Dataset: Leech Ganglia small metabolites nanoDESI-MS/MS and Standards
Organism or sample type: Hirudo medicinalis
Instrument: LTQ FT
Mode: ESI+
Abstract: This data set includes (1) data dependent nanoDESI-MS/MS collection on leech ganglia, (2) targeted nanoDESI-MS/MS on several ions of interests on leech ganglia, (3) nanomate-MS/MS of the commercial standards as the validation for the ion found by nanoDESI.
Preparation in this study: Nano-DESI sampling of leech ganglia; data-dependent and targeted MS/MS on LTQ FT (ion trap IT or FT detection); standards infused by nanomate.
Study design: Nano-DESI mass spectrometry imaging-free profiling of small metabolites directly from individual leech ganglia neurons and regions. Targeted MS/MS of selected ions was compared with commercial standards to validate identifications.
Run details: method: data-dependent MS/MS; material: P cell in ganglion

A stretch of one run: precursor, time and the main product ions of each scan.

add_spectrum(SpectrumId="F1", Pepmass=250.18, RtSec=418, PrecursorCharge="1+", MZ=np.array([119.90, 123.94, 132.90, 133.95, 134.89, 137.08, 153.06, 161.04, 164.96, 173.02, 175.09, 176.02, 177.04, 179.07, 180.94, 189.04, 190.96, 191.99, 193.03, 203.07, 203.94, 205.04, 205.96, 207.01, 208.07, 208.95, 213.90, 219.10, 220.99, 221.95, 222.96, 226.92, 231.04, 232.01, 232.98, 240.84]), rel=np.array([6, 9, 13, 30, 19, 6, 7, 17, 7, 5, 7, 20, 8, 12, 8, 10, 100, 25, 17, 16, 9, 12, 29, 7, 15, 25, 51, 9, 28, 11, 43, 27, 72, 48, 47, 61]))

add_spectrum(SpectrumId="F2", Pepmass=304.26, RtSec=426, MZ=np.array([134.95, 143.91, 149.97, 158.95, 168.84, 176.02, 177.00, 178.02, 191.04, 212.15, 219.01, 234.89, 235.95, 236.94, 243.03, 244.96, 245.99, 247.10, 249.08, 256.93, 257.98, 259.05, 259.92, 261.11, 262.90, 266.95, 267.87, 268.93, 274.98, 275.96, 276.94, 280.86, 284.93, 285.97, 286.95, 303.88]), rel=np.array([10, 8, 7, 6, 23, 22, 70, 6, 14, 41, 15, 29, 20, 12, 11, 28, 13, 17, 9, 29, 11, 19, 9, 12, 16, 23, 6, 16, 21, 7, 19, 7, 71, 89, 100, 6]))

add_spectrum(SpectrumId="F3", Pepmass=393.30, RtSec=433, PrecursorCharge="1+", MZ=np.array([133.96, 148.88, 149.89, 166.99, 216.88, 218.91, 236.16, 250.17, 255.92, 256.74, 260.56, 261.60, 264.16, 264.77, 266.76, 274.88, 276.89, 278.97, 279.96, 281.10, 322.34, 323.31, 324.68, 332.98, 334.01, 334.99, 346.01, 346.88, 348.03, 349.00, 356.78, 364.86, 374.05, 374.97, 376.10, 382.90]), rel=np.array([16, 100, 51, 17, 26, 14, 11, 13, 9, 36, 34, 82, 12, 21, 65, 12, 17, 35, 60, 80, 10, 14, 87, 10, 9, 22, 16, 38, 10, 10, 59, 16, 48, 95, 13, 15]))

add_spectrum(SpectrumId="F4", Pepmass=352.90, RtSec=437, MZ=np.array([216.79, 222.96, 225.96, 226.83, 233.90, 234.96, 235.98, 241.14, 271.12, 274.94, 275.89, 276.99, 278.23, 281.12, 282.07, 283.10, 283.91, 284.87, 292.03, 292.99, 293.85, 294.93, 306.00, 306.94, 308.01, 309.12, 310.87, 316.01, 317.11, 323.95, 324.93, 325.88, 334.03, 335.13, 336.25, 352.82]), rel=np.array([64, 4, 25, 39, 3, 5, 6, 4, 8, 8, 5, 7, 4, 7, 28, 4, 8, 9, 3, 5, 10, 19, 9, 15, 5, 4, 3, 3, 8, 9, 55, 9, 40, 100, 22, 3]))

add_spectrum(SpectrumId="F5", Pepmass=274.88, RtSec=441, MZ=np.array([148.93, 164.01, 177.05, 204.11, 205.97, 206.79, 212.23, 213.92, 214.97, 215.92, 216.85, 228.06, 228.96, 229.97, 231.05, 231.97, 232.90, 245.97, 246.97, 250.83, 251.92, 256.00, 256.86, 257.99, 274.95]), rel=np.array([2, 3, 5, 3, 36, 100, 15, 16, 8, 14, 57, 3, 3, 5, 3, 3, 8, 4, 6, 7, 4, 40, 70, 4, 8]))

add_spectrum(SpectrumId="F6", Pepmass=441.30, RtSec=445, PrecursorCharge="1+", MZ=np.array([170.98, 206.91, 208.89, 247.10, 248.18, 249.14, 304.94, 313.00, 315.08, 316.17, 322.93, 323.82, 324.82, 325.93, 345.00, 369.96, 371.96, 372.90, 373.94, 380.82, 381.92, 382.92, 384.00, 386.79, 387.88, 393.90, 394.81, 395.93, 402.86, 404.70, 405.80, 412.96, 413.87, 421.82, 422.76, 423.79]), rel=np.array([4, 8, 4, 18, 9, 13, 7, 4, 74, 14, 3, 7, 10, 9, 9, 3, 13, 24, 9, 6, 7, 14, 7, 18, 3, 7, 52, 10, 3, 28, 5, 5, 4, 15, 100, 41]))

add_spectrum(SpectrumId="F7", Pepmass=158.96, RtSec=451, MZ=np.array([90.92, 106.92, 116.83]), rel=np.array([100, 41, 11]))

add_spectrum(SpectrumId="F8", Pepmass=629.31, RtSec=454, MZ=np.array([492.92, 502.91, 510.82, 511.83, 512.82, 533.03, 554.63, 555.63, 556.63, 557.73, 559.80, 560.69, 561.77, 568.55, 569.58, 570.66, 571.75, 572.69, 574.77, 575.74, 581.77, 582.69, 583.80, 587.69, 588.68, 589.77, 590.80, 591.82, 592.77, 593.91, 600.75, 605.64, 606.82, 609.75, 610.74, 611.74]), rel=np.array([15, 7, 14, 10, 17, 6, 39, 8, 84, 17, 8, 22, 15, 7, 12, 23, 20, 8, 8, 5, 16, 92, 38, 6, 11, 6, 12, 9, 37, 12, 7, 10, 5, 24, 100, 56]))

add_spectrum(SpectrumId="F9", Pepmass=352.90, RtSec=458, MZ=np.array([176.06, 177.01, 216.04, 216.79, 222.98, 225.93, 226.80, 233.86, 234.94, 235.92, 274.99, 276.00, 277.00, 282.17, 283.18, 283.90, 284.93, 291.93, 292.95, 293.95, 294.96, 306.04, 306.99, 307.99, 309.19, 310.08, 315.95, 316.94, 323.86, 324.83, 325.97, 333.98, 335.08, 336.21, 342.93, 352.89]), rel=np.array([2, 2, 2, 63, 5, 25, 39, 3, 3, 5, 7, 3, 4, 12, 3, 6, 8, 5, 5, 9, 18, 9, 17, 8, 3, 3, 2, 6, 11, 51, 8, 37, 100, 29, 3, 3]))

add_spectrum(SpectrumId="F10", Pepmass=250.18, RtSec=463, MZ=np.array([114.86, 123.86, 132.97, 133.98, 134.95, 137.06, 153.02, 161.06, 162.05, 164.92, 173.03, 175.06, 176.05, 177.08, 179.11, 189.05, 190.94, 191.91, 193.03, 203.03, 203.99, 204.97, 205.94, 207.03, 207.99, 209.00, 213.92, 219.07, 220.95, 221.92, 222.84, 226.78, 231.01, 232.02, 232.99, 240.80]), rel=np.array([5, 9, 15, 31, 30, 8, 10, 18, 6, 6, 8, 12, 32, 11, 9, 10, 100, 22, 20, 13, 9, 9, 20, 8, 22, 23, 42, 7, 29, 10, 34, 24, 61, 49, 54, 44]))

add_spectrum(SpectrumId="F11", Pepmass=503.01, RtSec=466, MZ=np.array([361.29, 366.90, 374.97, 375.98, 376.89, 384.90, 385.97, 386.91, 388.91, 405.86, 406.98, 433.80, 434.89, 438.82, 440.86, 442.73, 443.79, 444.86, 445.89, 446.84, 448.77, 455.80, 456.78, 457.91, 459.43, 463.86, 464.90, 465.81, 466.77, 473.80, 474.72, 483.84, 484.82, 485.93, 493.33, 502.82]), rel=np.array([14, 5, 4, 5, 4, 10, 6, 12, 15, 7, 15, 14, 30, 5, 8, 8, 12, 16, 8, 7, 12, 25, 57, 7, 5, 5, 5, 12, 27, 5, 6, 41, 100, 19, 7, 4]))

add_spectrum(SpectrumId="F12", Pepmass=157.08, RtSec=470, MZ=np.array([94.88, 96.88, 101.95, 106.82, 109.89, 110.90, 111.86, 116.80, 124.80, 137.92, 138.90]), rel=np.array([3, 2, 4, 100, 81, 8, 3, 22, 6, 4, 25]))

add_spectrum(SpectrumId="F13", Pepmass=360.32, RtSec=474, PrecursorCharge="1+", MZ=np.array([191.10, 225.94, 226.86, 232.01, 232.81, 234.81, 242.88, 243.94, 244.93, 268.30, 270.84, 272.99, 288.98, 291.96, 292.83, 293.99, 300.24, 301.03, 302.09, 303.00, 304.05, 314.10, 314.94, 316.14, 317.11, 322.91, 324.12, 324.96, 325.89, 330.27, 332.02, 332.66, 333.24, 342.02, 342.88, 343.99]), rel=np.array([5, 18, 4, 3, 24, 31, 3, 5, 12, 6, 9, 7, 5, 9, 29, 6, 4, 19, 9, 17, 8, 9, 25, 10, 7, 5, 4, 16, 4, 3, 3, 3, 3, 23, 100, 29]))

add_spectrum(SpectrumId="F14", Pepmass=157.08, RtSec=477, MZ=np.array([94.87, 96.88, 102.01, 106.81, 109.89, 110.89, 111.96, 116.80, 124.82, 128.88, 137.90, 138.91]), rel=np.array([3, 2, 4, 100, 92, 9, 3, 22, 6, 2, 4, 31]))

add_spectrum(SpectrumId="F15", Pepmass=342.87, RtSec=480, MZ=np.array([206.95, 216.78, 224.86, 225.92, 226.89, 240.13, 274.03, 275.00, 283.10, 285.02, 295.97, 296.96, 298.00, 298.84, 301.07, 307.02, 314.98, 323.97, 324.96, 325.97, 327.01]), rel=np.array([3, 100, 2, 8, 13, 32, 4, 6, 2, 4, 2, 9, 2, 4, 5, 2, 3, 11, 20, 5, 2]))

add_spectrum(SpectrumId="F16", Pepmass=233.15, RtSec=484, MZ=np.array([96.75, 106.96, 107.81, 119.93, 122.04, 149.06, 150.03, 160.94, 162.06, 163.93, 164.77, 171.08, 172.01, 172.92, 174.00, 174.92, 176.09, 177.04, 178.84, 186.09, 187.01, 188.02, 189.02, 190.07, 190.97, 191.95, 196.99, 205.01, 206.03, 208.85, 209.83, 210.95, 214.05, 214.99, 216.02]), rel=np.array([100, 3, 8, 3, 4, 2, 4, 16, 3, 22, 45, 7, 3, 9, 4, 9, 4, 6, 6, 8, 4, 4, 3, 3, 9, 3, 5, 3, 4, 6, 2, 4, 8, 52, 9]))

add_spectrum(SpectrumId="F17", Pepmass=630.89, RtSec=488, MZ=np.array([375.23, 493.68, 494.64, 503.47, 504.75, 511.70, 512.85, 513.80, 514.80, 515.79, 556.65, 557.78, 558.78, 561.78, 562.75, 566.71, 571.21, 572.31, 573.12, 573.79, 576.78, 583.76, 584.71, 588.72, 589.73, 590.69, 591.76, 592.68, 593.69, 594.71, 602.65, 607.25, 608.61, 611.61, 612.70, 613.87]), rel=np.array([4, 5, 16, 4, 9, 7, 9, 8, 7, 5, 27, 10, 27, 10, 33, 10, 26, 26, 6, 7, 11, 49, 89, 4, 8, 9, 9, 7, 16, 29, 10, 5, 6, 69, 100, 19]))

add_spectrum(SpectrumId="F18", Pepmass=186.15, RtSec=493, MZ=np.array([71.00, 80.85, 81.85, 82.95, 84.93, 88.79, 92.93, 96.89, 104.99, 107.00, 109.01, 111.02, 114.90, 123.03, 124.89, 127.00, 128.96, 130.93, 139.03, 139.94, 140.86, 142.89, 143.82, 144.89, 145.78, 148.99, 150.02, 150.92, 157.01, 157.88, 159.06, 162.85, 166.92, 167.97, 168.94, 175.89]), rel=np.array([3, 3, 7, 3, 3, 5, 3, 4, 3, 3, 3, 4, 5, 3, 6, 3, 4, 9, 6, 3, 20, 6, 12, 33, 3, 16, 4, 3, 4, 3, 7, 5, 100, 28, 72, 5]))

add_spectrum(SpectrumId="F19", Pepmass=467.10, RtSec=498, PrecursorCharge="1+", MZ=np.array([247.16, 275.17, 329.13, 330.95, 331.97, 339.15, 349.89, 350.95, 352.01, 352.95, 355.09, 371.10, 372.79, 390.92, 398.85, 399.89, 400.73, 407.06, 408.99, 409.99, 410.88, 420.79, 421.85, 422.80, 426.71, 427.86, 428.91, 430.82, 431.84, 432.83, 438.81, 440.83, 448.93, 449.92, 451.03, 466.86]), rel=np.array([11, 9, 26, 11, 8, 10, 7, 23, 14, 15, 8, 8, 10, 16, 57, 38, 38, 14, 39, 8, 18, 51, 37, 14, 33, 7, 13, 27, 19, 10, 9, 8, 100, 74, 53, 8]))

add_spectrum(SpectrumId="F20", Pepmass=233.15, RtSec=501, MZ=np.array([96.75, 106.92, 107.82, 119.91, 122.02, 148.97, 150.01, 161.02, 161.95, 163.10, 163.92, 164.78, 171.03, 171.98, 173.07, 174.01, 174.96, 176.07, 177.02, 178.85, 186.09, 187.08, 188.01, 189.06, 190.04, 191.00, 191.93, 196.99, 205.03, 206.02, 208.88, 209.88, 210.89, 214.02, 214.99, 216.00]), rel=np.array([100, 4, 10, 3, 4, 3, 4, 17, 3, 3, 22, 48, 7, 3, 8, 3, 9, 4, 6, 8, 9, 6, 4, 5, 3, 10, 3, 6, 3, 3, 4, 2, 4, 9, 50, 10]))

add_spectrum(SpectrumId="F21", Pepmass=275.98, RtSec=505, MZ=np.array([107.00, 149.88, 206.79, 216.83, 228.90, 246.92, 247.89, 251.90, 256.86, 257.89, 258.94]), rel=np.array([2, 4, 100, 43, 4, 4, 5, 3, 61, 9, 3]))

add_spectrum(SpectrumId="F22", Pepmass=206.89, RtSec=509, MZ=np.array([80.76, 85.92, 130.87, 133.95, 134.94, 146.85, 148.93, 161.95, 162.95, 164.98, 178.97, 184.84, 188.04, 188.98, 206.89]), rel=np.array([100, 4, 5, 2, 6, 40, 3, 2, 2, 2, 4, 8, 12, 25, 2]))

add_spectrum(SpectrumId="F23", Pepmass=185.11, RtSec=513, MZ=np.array([88.81, 96.98, 97.90, 101.91, 103.92, 111.02, 124.92, 129.00, 138.94, 140.86, 141.87, 142.81, 143.83, 148.99, 156.94, 166.00, 166.91, 167.99, 175.88, 184.83]), rel=np.array([3, 2, 4, 4, 9, 2, 6, 2, 4, 17, 2, 10, 13, 10, 3, 8, 100, 2, 5, 12]))

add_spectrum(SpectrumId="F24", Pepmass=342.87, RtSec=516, MZ=np.array([206.89, 216.79, 224.77, 225.90, 226.84, 240.14, 256.80, 274.02, 274.95, 280.93, 282.10, 283.00, 284.98, 287.03, 288.96, 296.00, 297.01, 297.98, 298.84, 301.02, 301.94, 304.91, 307.03, 313.24, 313.92, 314.99, 318.89, 319.80, 322.91, 323.97, 324.92, 326.01, 327.01, 332.82, 333.84, 342.85]), rel=np.array([3, 100, 5, 9, 12, 81, 6, 4, 6, 2, 4, 5, 8, 4, 2, 5, 18, 4, 15, 13, 4, 2, 5, 2, 2, 7, 2, 8, 2, 36, 63, 17, 7, 2, 4, 8]))

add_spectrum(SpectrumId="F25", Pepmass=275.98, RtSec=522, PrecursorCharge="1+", MZ=np.array([106.99, 206.79, 215.06, 216.89, 228.97, 231.01, 231.93, 233.93, 234.94, 246.89, 247.99, 251.77, 252.85, 256.87, 257.91, 258.93, 266.89, 275.91]), rel=np.array([6, 26, 2, 23, 5, 3, 3, 3, 3, 5, 3, 9, 3, 100, 14, 10, 3, 3]))

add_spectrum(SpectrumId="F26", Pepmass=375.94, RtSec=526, MZ=np.array([280.94, 298.89, 306.95, 308.92, 315.20, 317.10, 319.12, 326.89, 328.93, 330.08, 331.03, 334.94, 347.02, 347.90, 348.90, 351.89, 352.71, 356.86, 357.90, 358.89, 365.73, 366.84, 375.86]), rel=np.array([4, 10, 5, 9, 2, 3, 5, 4, 15, 3, 7, 7, 4, 4, 3, 3, 25, 100, 23, 48, 7, 6, 4]))

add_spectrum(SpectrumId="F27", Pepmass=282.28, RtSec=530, MZ=np.array([123.03, 127.96, 133.96, 134.96, 136.96, 142.10, 148.97, 151.08, 156.10, 163.02, 170.03, 177.13, 184.19, 198.08, 205.93, 206.99, 210.03, 211.01, 212.18, 226.18, 234.95, 246.11, 247.13, 259.82, 263.09, 264.10, 265.06, 266.09, 266.92]), rel=np.array([2, 2, 6, 3, 3, 2, 3, 3, 3, 4, 3, 3, 3, 3, 2, 4, 4, 6, 3, 2, 4, 2, 45, 2, 14, 14, 100, 5, 3]))

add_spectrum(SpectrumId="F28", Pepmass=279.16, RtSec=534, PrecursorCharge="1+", MZ=np.array([148.90, 204.79, 205.83, 260.95, 261.98, 263.07, 264.93]), rel=np.array([10, 100, 5, 6, 2, 5, 10]))

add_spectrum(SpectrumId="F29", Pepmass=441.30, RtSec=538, MZ=np.array([170.94, 305.00, 315.08, 316.19, 329.15, 372.08, 373.12, 392.86, 393.89, 394.81, 395.82, 398.89, 399.87, 405.00, 411.87, 412.75, 413.87, 421.90, 422.87, 423.93, 424.97]), rel=np.array([3, 4, 72, 13, 2, 5, 9, 2, 7, 40, 10, 2, 2, 2, 2, 8, 5, 22, 100, 29, 2]))

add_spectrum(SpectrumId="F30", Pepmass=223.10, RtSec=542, MZ=np.array([149.05, 163.00, 164.86, 176.90, 180.86, 181.81, 186.99, 194.94, 198.84, 199.84, 203.93, 204.99, 206.93, 208.90, 210.88, 222.94]), rel=np.array([2, 2, 4, 100, 5, 3, 10, 2, 7, 3, 3, 48, 9, 10, 3, 4]))

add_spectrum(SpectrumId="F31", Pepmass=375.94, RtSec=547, MZ=np.array([298.90, 307.01, 307.92, 308.84, 315.20, 319.17, 326.94, 328.94, 329.96, 331.12, 334.82, 345.03, 347.01, 347.90, 348.89, 352.63, 356.83, 357.96, 358.99, 365.78, 366.82, 375.81]), rel=np.array([8, 6, 3, 12, 4, 4, 3, 14, 4, 11, 19, 2, 3, 4, 5, 66, 100, 29, 43, 12, 7, 3]))

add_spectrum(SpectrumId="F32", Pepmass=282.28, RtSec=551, MZ=np.array([113.96, 122.94, 128.05, 134.05, 134.96, 137.07, 142.09, 149.08, 151.00, 156.08, 163.10, 170.00, 177.04, 184.16, 191.06, 198.08, 206.89, 210.05, 211.03, 212.09, 226.18, 235.04, 236.05, 247.15, 263.10, 264.10, 265.07, 266.00, 267.02]), rel=np.array([2, 2, 2, 5, 3, 2, 3, 3, 3, 3, 3, 3, 3, 3, 2, 3, 4, 3, 4, 3, 3, 3, 2, 48, 13, 14, 100, 4, 3]))

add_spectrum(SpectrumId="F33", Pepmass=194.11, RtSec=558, MZ=np.array([82.92, 88.91, 104.99, 109.02, 117.01, 119.01, 120.91, 123.01, 132.89, 134.89, 136.93, 138.01, 147.00, 148.92, 150.91, 151.81, 152.80, 153.79, 164.88, 165.91, 169.82, 170.80, 174.99, 175.97, 176.92, 182.16]), rel=np.array([2, 3, 2, 4, 5, 3, 2, 4, 15, 12, 6, 2, 5, 5, 4, 49, 61, 4, 11, 3, 3, 6, 100, 17, 11, 3]))

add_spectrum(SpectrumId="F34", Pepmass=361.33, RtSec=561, MZ=np.array([232.02, 233.14, 249.05, 268.19, 272.97, 292.87, 301.25, 303.19, 314.12, 315.08, 316.09, 317.17, 318.17, 319.77, 332.14, 333.15, 336.45, 337.08, 338.96, 341.97, 342.87, 343.92]), rel=np.array([3, 3, 2, 3, 5, 13, 3, 2, 3, 13, 5, 2, 2, 3, 2, 3, 2, 5, 3, 9, 100, 20]))

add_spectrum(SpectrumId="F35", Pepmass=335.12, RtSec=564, MZ=np.array([242.18, 266.91, 287.83, 288.92, 290.07, 290.98, 304.18, 305.22, 305.91, 306.86, 315.94, 316.81, 317.83]), rel=np.array([3, 8, 6, 10, 3, 2, 8, 2, 5, 9, 5, 100, 9]))

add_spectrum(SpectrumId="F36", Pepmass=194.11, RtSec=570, MZ=np.array([88.91, 106.93, 108.93, 116.96, 118.95, 121.03, 123.02, 132.93, 134.93, 137.01, 138.06, 147.03, 149.03, 150.92, 151.83, 152.82, 153.86, 164.89, 167.05, 169.81, 170.68, 174.99, 175.97, 176.93, 182.15]), rel=np.array([3, 2, 3, 5, 5, 2, 5, 13, 12, 7, 2, 4, 4, 3, 41, 45, 2, 9, 3, 2, 4, 100, 17, 7, 2]))

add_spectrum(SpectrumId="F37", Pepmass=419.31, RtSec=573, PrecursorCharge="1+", MZ=np.array([148.97, 274.40, 274.99, 293.08, 321.90, 322.85, 339.95, 340.84, 345.00, 350.93, 351.97, 356.85, 357.85, 359.17, 372.12, 372.92, 373.90, 374.81, 375.84, 376.90, 377.92, 382.95, 390.86, 395.08, 395.97, 399.91, 400.87, 401.95]), rel=np.array([17, 11, 15, 9, 2, 9, 4, 14, 3, 8, 2, 17, 5, 2, 3, 13, 3, 80, 15, 4, 2, 3, 5, 7, 5, 15, 100, 24]))

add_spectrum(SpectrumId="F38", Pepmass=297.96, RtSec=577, MZ=np.array([160.97, 179.00, 186.09, 210.94, 224.98, 226.12, 226.91, 228.95, 250.85, 253.02, 256.84, 261.21, 268.84, 270.98, 273.82, 274.74, 278.90, 280.05, 280.96]), rel=np.array([2, 2, 3, 69, 26, 3, 3, 9, 6, 5, 6, 2, 4, 100, 3, 8, 48, 13, 19]))

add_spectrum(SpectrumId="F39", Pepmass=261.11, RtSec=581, MZ=np.array([134.98, 139.00, 179.95, 214.99, 217.07, 218.84, 219.90, 232.87, 234.90, 236.79, 237.84, 241.89, 242.88, 243.95, 260.83]), rel=np.array([4, 2, 3, 4, 5, 13, 2, 2, 3, 33, 3, 53, 100, 4, 35]))

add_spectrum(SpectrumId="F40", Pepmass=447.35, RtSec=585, MZ=np.array([140.97, 148.90, 243.06, 288.70, 307.06, 310.99, 350.85, 378.85, 379.91, 399.90, 400.93, 402.03, 403.22, 405.13, 410.96, 418.84, 419.84, 423.03, 423.89, 427.87, 428.83, 429.88, 431.04]), rel=np.array([6, 5, 3, 16, 7, 4, 16, 19, 6, 3, 11, 5, 3, 5, 5, 3, 3, 3, 4, 10, 100, 36, 15]))
